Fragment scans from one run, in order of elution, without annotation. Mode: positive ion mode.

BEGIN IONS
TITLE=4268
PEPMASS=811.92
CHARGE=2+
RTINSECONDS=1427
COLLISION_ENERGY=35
666.35 12
680.24 55
681.04 26
722.88 16
736.74 100
737.49 63
788.35 15
789.04 12
793.74 11
802.19 8
1164.48 9
1165.57 22
1166.61 8
1222.62 9
END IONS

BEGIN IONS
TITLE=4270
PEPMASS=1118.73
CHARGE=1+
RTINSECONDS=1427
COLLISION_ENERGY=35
665.49 86
1070.23 12
1086.52 100
END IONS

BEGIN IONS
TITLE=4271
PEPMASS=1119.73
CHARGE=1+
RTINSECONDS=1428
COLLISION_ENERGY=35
595.01 4
735.15 20
795.85 29
974.36 7
1063.77 100
1076.89 17
1079.75 16
END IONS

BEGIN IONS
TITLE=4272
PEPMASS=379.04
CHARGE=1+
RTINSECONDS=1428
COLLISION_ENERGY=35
310.06 37
310.96 100
END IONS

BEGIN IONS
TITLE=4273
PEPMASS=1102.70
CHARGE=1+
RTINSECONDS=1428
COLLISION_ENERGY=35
485.29 32
486.36 19
607.31 11
608.42 9
647.26 30
648.25 35
665.32 100
666.29 92
891.83 7
892.60 19
971.50 10
1044.45 29
1083.66 12
1084.54 59
END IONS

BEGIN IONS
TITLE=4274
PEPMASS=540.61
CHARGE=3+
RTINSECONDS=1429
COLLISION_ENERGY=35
368.75 32
387.29 59
406.39 82
411.22 33
426.94 33
459.48 37
489.44 43
495.48 41
497.44 38
512.43 45
522.25 52
523.49 42
525.71 100
735.84 61
END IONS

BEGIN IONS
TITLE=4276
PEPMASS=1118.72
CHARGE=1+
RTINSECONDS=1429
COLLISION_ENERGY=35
808.91 100
1027.35 69
1082.54 95
1086.55 17
END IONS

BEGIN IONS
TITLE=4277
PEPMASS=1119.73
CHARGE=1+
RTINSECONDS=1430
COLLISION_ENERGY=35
442.91 8
733.11 5
796.21 13
1037.29 8
1070.90 100
1090.76 24
END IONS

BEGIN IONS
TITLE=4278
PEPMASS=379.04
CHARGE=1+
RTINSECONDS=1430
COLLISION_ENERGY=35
309.97 33
311.04 100
END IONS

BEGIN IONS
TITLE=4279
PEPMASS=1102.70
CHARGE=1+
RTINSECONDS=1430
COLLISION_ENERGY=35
339.16 9
485.32 30
486.28 26
607.37 9
608.34 9
647.31 31
648.39 34
665.29 100
666.37 89
892.41 17
893.30 10
1044.47 26
1083.53 14
1084.65 50
END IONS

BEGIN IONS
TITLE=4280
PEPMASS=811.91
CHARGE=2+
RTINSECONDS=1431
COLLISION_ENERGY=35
665.95 4
666.63 10
680.26 32
681.00 16
723.09 12
736.97 100
738.00 8
788.63 15
793.73 9
1066.52 6
1164.54 6
1165.54 15
1166.52 5
1222.60 5
END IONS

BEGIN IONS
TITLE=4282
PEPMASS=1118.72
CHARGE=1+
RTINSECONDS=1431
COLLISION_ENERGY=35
565.91 18
833.45 98
857.44 45
905.22 26
970.44 100
END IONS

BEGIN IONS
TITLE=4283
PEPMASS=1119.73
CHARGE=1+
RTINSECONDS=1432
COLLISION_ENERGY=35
559.34 35
590.02 31
879.36 70
886.15 100
939.58 64
1087.53 12
1091.98 27
END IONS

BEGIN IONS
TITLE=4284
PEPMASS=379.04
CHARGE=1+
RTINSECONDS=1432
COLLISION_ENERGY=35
309.96 30
310.96 100
END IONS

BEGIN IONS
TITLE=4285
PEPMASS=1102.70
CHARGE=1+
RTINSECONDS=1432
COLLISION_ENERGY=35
485.24 27
486.27 14
607.17 9
647.31 25
648.26 17
665.26 100
666.41 40
891.40 8
892.32 10
970.45 6
1043.45 14
1044.38 12
1083.52 18
1084.58 28
END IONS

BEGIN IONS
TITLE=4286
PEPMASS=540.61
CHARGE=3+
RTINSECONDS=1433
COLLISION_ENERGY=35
410.75 16
445.27 26
468.22 20
470.21 10
497.34 95
513.05 9
520.97 19
522.22 77
522.98 34
524.11 28
530.33 100
582.62 13
718.10 40
736.53 50
END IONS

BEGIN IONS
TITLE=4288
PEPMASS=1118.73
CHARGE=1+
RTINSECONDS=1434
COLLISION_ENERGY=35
667.84 6
824.49 13
962.66 100
971.49 28
975.40 14
1037.80 37
1074.81 60
1101.24 56
END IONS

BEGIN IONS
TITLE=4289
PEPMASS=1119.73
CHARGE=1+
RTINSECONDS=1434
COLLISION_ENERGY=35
327.38 24
500.22 28
649.26 32
826.93 61
957.44 12
984.83 40
994.94 100
1071.26 66
1101.06 18
END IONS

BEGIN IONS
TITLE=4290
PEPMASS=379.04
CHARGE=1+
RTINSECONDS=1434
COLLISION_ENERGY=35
310.01 32
310.96 100
END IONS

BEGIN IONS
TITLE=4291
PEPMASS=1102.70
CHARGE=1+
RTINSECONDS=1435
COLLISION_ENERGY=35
485.23 17
486.19 23
607.14 9
608.29 7
647.21 28
648.38 25
665.29 100
666.28 89
892.42 11
971.58 10
1043.65 9
1044.44 20
1083.86 18
1084.61 45
END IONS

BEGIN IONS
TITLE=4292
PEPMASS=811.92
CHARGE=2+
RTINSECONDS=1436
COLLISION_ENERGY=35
666.46 19
680.27 47
681.06 24
722.82 11
723.58 8
736.79 100
737.53 56
788.57 29
793.68 11
802.17 8
1164.56 9
1165.58 21
1166.61 10
1222.56 8
END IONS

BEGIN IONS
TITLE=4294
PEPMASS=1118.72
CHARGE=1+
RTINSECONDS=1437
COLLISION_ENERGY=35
456.03 33
577.20 100
648.45 18
920.39 34
994.87 48
END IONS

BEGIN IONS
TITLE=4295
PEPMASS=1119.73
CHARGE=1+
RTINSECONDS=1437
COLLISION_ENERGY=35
541.49 45
586.65 23
609.09 22
774.57 29
798.41 16
934.80 100
965.62 24
989.18 22
990.14 39
1065.62 44
1069.50 89
END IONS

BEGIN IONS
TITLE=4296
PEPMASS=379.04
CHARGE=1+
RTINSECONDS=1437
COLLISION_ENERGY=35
310.01 31
311.01 100
END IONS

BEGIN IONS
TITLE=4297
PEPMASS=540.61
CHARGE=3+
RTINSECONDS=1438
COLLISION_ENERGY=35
221.21 28
317.72 54
331.70 35
385.12 37
395.02 40
402.66 100
463.11 27
472.03 28
493.79 28
508.39 33
521.71 33
522.82 95
575.63 38
725.86 54
END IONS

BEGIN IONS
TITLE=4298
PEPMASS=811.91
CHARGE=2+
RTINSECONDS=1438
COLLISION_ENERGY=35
666.52 9
680.20 31
681.02 21
722.84 9
723.54 6
737.03 100
737.92 9
788.65 18
794.13 8
1066.53 5
1164.58 6
1165.59 14
1166.62 6
1222.63 6
END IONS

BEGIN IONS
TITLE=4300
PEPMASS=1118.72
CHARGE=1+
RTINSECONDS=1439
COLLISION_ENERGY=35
861.21 73
926.70 23
1025.34 65
1098.48 100
1101.04 13
END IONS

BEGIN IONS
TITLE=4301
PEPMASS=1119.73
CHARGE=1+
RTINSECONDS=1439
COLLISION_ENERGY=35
660.48 7
709.35 22
776.54 17
964.98 35
967.50 100
1008.44 7
1072.37 53
1083.31 9
END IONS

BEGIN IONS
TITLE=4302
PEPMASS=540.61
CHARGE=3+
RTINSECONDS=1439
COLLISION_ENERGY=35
310.19 20
337.30 13
341.40 13
360.92 34
446.57 12
453.08 13
481.59 11
491.33 30
510.45 12
513.36 17
522.44 22
564.49 14
635.37 17
736.38 100
END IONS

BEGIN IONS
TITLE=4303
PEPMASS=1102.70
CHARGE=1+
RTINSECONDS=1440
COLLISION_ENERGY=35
339.31 8
485.29 24
486.27 22
607.37 11
647.21 24
648.20 33
665.26 100
666.28 91
892.42 12
893.36 9
1043.35 10
1044.44 22
1083.82 18
1084.69 43
END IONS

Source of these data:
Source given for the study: Brassica oleracea var. capitata
MS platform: LTQ-FT (Thermo Fisher Scientific)
Sample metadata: tissue: leaf; treatment: 6t compost; cultivar: YR Seisyun
Dataset: Effect of compost for cabbage metabolites
Accession: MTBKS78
